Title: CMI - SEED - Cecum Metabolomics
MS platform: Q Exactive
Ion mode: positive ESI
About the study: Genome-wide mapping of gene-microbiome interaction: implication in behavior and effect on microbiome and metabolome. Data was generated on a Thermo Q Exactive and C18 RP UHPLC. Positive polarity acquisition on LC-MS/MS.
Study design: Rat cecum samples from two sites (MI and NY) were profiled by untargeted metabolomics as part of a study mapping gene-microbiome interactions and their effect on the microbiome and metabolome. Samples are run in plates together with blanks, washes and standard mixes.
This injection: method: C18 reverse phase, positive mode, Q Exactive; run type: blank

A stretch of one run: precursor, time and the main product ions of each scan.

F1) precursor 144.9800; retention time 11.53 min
mz  Relative intensity
121.9661  1000
62.9294  191
103.9555  106
144.9823  45

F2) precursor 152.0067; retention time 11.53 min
mz  Relative intensity
88.0042  1000
97.0097  297
115.9643  246
98.0073  198
142.9433  123

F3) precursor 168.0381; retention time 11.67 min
mz  Relative intensity
150.0661  1000
126.0662  481
84.9457  60
69.9246  55

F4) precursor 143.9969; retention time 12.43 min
mz  Relative intensity
84.9598  1000
122.0192  680
120.0236  506
121.9662  272
97.0077  163
102.9702  144
120.9810  63
62.9295  52
78.9972  50
102.0131  44
